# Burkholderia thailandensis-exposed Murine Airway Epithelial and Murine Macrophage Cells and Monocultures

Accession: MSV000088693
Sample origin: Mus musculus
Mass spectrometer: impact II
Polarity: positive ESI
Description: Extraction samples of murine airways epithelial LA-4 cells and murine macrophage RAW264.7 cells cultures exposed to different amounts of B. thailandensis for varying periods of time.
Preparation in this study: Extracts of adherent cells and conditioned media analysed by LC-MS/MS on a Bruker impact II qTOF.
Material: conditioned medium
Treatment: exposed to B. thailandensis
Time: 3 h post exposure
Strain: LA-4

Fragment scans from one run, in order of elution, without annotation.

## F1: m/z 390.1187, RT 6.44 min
strong (>30%): 311.1374
medium (5-30%): 230.0787

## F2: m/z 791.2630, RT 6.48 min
strong (>30%): 160.0429 425.1377
medium (5-30%): 176.0709 217.0644 220.0434 266.1023 335.1062 367.1325

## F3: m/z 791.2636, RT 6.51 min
strong (>30%): 160.0431 425.1376
medium (5-30%): 176.0708 217.0647 220.0431 266.1026 335.1062 367.1328
weak (<5%): 200.0381

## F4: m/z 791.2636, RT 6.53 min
strong (>30%): 160.0432 425.1375
medium (5-30%): 176.0715 217.0646 220.0434 266.1031 335.1067 367.1333

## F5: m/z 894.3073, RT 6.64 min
strong (>30%): 160.0432 367.1329
medium (5-30%): 90.0554 208.0978 217.0655 309.1276 335.1072 353.1167

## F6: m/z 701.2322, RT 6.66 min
strong (>30%): 160.0433 335.1075 367.1328
medium (5-30%): 90.0555 217.0647 220.0439 234.0593
weak (<5%): 176.0716

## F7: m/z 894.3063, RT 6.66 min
strong (>30%): 160.0432 367.1328
medium (5-30%): 90.0552 208.0973 217.0649 309.1282 335.1071 353.1178

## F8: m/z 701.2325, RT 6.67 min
strong (>30%): 160.0433 367.1326
medium (5-30%): 90.0555 208.0978 217.0651 220.0436 234.0595 335.1072

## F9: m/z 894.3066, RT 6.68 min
strong (>30%): 160.0434 367.1328
medium (5-30%): 90.0555 208.0983 217.0647 309.1282 335.1076 353.1171
weak (<5%): 174.0592 232.0646

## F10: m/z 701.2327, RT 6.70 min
strong (>30%): 160.0432 367.1326
medium (5-30%): 90.0555 208.0977 217.0648 220.0437 335.1073
weak (<5%): 176.0712 232.0649

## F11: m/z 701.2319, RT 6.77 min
strong (>30%): 160.0431 367.1327
medium (5-30%): 90.0553 208.0973 217.0646 220.0431 335.1064 368.1356

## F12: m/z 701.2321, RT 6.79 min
strong (>30%): 160.0434 367.1327
medium (5-30%): 90.0553 208.0976 217.0649 220.0434 335.1069 368.1355 369.1327
weak (<5%): 161.0461 232.0648 234.0592

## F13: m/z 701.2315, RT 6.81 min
strong (>30%): 160.0434 367.1331
medium (5-30%): 90.0555 208.0977 217.0649 220.0436 335.1072 368.1363

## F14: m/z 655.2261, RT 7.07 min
strong (>30%): 159.0921 655.2233
medium (5-30%): 127.0511 160.0957
weak (<5%): 213.1387

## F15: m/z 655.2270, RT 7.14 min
strong (>30%): 159.0918 655.2219
medium (5-30%): 127.0509 258.1350 323.0883

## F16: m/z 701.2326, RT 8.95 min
strong (>30%): 160.0435 217.0652 220.0435 321.1277 367.1326 701.2301
medium (5-30%): 91.0548 114.0379 154.0332 171.0601 176.0712 186.0588 187.0877 203.0847 208.0979 218.0665 232.0651 261.1077 289.1009 315.0845 335.1069 494.1414 542.1948 669.2055
weak (<5%): 128.0534

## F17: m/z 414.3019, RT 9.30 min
strong (>30%): 414.2997
medium (5-30%): 76.0398 81.0706 95.0861 107.0862 121.1015 133.1020 147.1176 158.0818 173.1329 177.1278 187.1488 189.1634 201.1642 211.1503 215.1797 321.2579 339.2676
weak (<5%): 227.1794 239.1791

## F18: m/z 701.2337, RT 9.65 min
strong (>30%): 114.0377 160.0432 186.0593 203.0853 321.1274 701.2283
medium (5-30%): 69.0451 128.0532 142.0685 154.0320 171.0599 174.0592 176.0712 187.0871 217.0645 220.0438 261.1061 263.1227 289.1012 309.1278 315.0837 335.1074 353.1176 367.1321 494.1409 669.2047
weak (<5%): 189.0702

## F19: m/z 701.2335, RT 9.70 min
strong (>30%): 160.0435 186.0591 203.0853 321.1278 701.2297
medium (5-30%): 69.0450 114.0378 128.0536 171.0591 174.0586 217.0647 261.1057 289.1005 309.1280 367.1328
weak (<5%): 142.0698 189.0708

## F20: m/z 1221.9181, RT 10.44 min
strong (>30%): 102.0556 216.0979 259.0940 312.1190 441.1619
medium (5-30%): 183.0780

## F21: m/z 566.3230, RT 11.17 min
strong (>30%): 146.9827 566.3210
medium (5-30%): 86.0969 93.0703 104.1078 119.0856 133.1020 184.0742 507.2484
weak (<5%): 71.0728 129.0554 361.2747

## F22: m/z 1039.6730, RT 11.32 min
strong (>30%): 104.1074 184.0737 520.3388 1039.6681
medium (5-30%): 502.3295

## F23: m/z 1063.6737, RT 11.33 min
strong (>30%): 104.1075 184.0739 520.3402 544.3403 1063.6693
weak (<5%): 502.3289

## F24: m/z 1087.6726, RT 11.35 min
strong (>30%): 104.1075 184.0739 544.3397 1087.6685
medium (5-30%): 526.3295 545.3430

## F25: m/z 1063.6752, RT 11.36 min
strong (>30%): 104.1077 184.0741 520.3402 544.3404 1063.6703
medium (5-30%): 502.3300 526.3296

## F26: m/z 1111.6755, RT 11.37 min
strong (>30%): 104.1076 184.0741 544.3398 568.3398 1111.6708
medium (5-30%): 185.0773 526.3290 545.3432 550.3289
weak (<5%): 507.2493 566.3209

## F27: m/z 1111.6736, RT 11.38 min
strong (>30%): 104.1073 184.0736 544.3389 568.3389 1111.6683
medium (5-30%): 526.3276 545.3425 550.3285 569.3417
weak (<5%): 185.0769

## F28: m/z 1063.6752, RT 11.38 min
strong (>30%): 104.1074 184.0735 520.3386 544.3382 1063.6669
weak (<5%): 502.3290

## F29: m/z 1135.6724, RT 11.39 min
strong (>30%): 104.1074 184.0736 568.3385 1135.6675
medium (5-30%): 550.3285
weak (<5%): 1133.6481

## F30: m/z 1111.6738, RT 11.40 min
strong (>30%): 104.1073 184.0735 544.3384 568.3384 1111.6671
medium (5-30%): 185.0771 526.3281 550.3275
weak (<5%): 105.1106

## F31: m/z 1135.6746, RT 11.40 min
strong (>30%): 104.1072 184.0734 568.3384 1135.6666
medium (5-30%): 550.3293 1133.6493

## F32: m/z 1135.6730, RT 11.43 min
strong (>30%): 104.1075 184.0739 568.3397 1135.6689
medium (5-30%): 550.3282 566.3208 1133.6514
weak (<5%): 507.2488 544.3383 590.3217

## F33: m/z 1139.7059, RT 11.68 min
strong (>30%): 104.1073 184.0734 570.3540 571.3574 1139.6984
medium (5-30%): 552.3438

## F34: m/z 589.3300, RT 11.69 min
strong (>30%): 104.1075 533.2634 589.3282
medium (5-30%): 146.9822
weak (<5%): 505.2025

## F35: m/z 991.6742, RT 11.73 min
strong (>30%): 104.1074 184.0736 496.3394 991.6701
medium (5-30%): 478.3287 497.3425

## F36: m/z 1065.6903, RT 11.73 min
strong (>30%): 104.1073 184.0737 496.3391 570.3547 1065.6838
medium (5-30%): 478.3292
weak (<5%): 185.0765 258.1106 552.3448

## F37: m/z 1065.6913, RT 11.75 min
strong (>30%): 104.1073 184.0734 496.3387 570.3539 1065.6824
medium (5-30%): 478.3286
weak (<5%): 258.1089 552.3436

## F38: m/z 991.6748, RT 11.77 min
strong (>30%): 104.1073 184.0736 496.3391 991.6692
medium (5-30%): 478.3287 497.3424

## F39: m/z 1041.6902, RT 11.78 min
strong (>30%): 104.1074 184.0738 496.3393 546.3545 1041.6846
medium (5-30%): 185.0771 478.3287 528.3445

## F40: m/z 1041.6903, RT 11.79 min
strong (>30%): 104.1076 184.0739 496.3398 546.3550 1041.6855
medium (5-30%): 185.0776 478.3289 528.3456

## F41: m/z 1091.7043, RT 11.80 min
strong (>30%): 104.1075 184.0738 546.3552 1091.6997
medium (5-30%): 528.3435 1089.6820

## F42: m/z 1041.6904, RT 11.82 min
strong (>30%): 104.1076 184.0741 496.3401 546.3558 1041.6852
medium (5-30%): 478.3297
weak (<5%): 1039.6719

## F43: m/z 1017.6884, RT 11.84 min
strong (>30%): 184.0739 1017.6861
medium (5-30%): 104.1074 185.0772 496.3399 522.3557

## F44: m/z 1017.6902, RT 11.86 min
strong (>30%): 184.0743 1017.6882
medium (5-30%): 104.1078 185.0774 496.3408 522.3570

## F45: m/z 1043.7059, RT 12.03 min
strong (>30%): 104.1075 184.0740 522.3555 1043.7017
medium (5-30%): 504.3456 523.3588

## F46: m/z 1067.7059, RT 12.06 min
strong (>30%): 104.1077 184.0742 522.3564 546.3558 1067.7014
medium (5-30%): 485.2650 544.3387 1065.6841
weak (<5%): 504.3466 528.3461

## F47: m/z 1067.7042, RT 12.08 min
strong (>30%): 104.1078 184.0742 522.3563 546.3564 1065.6832 1067.7008
medium (5-30%): 485.2651 544.3378

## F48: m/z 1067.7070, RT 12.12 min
strong (>30%): 104.1076 184.0740 522.3552 1065.6819 1067.6980
medium (5-30%): 485.2634 544.3376 546.3555

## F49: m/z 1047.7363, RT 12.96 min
strong (>30%): 104.1074 184.0736 524.3704 1047.7302
medium (5-30%): 506.3604

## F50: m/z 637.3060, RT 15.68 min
strong (>30%): 337.0241 393.0870 637.3046
medium (5-30%): 83.0494 147.1173 239.0472 469.1181 525.1803 581.2426
weak (<5%): 163.0163 189.1644 295.1111

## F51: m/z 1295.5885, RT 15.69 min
strong (>30%): 659.2876 1295.5847
medium (5-30%): 637.3038 977.9374
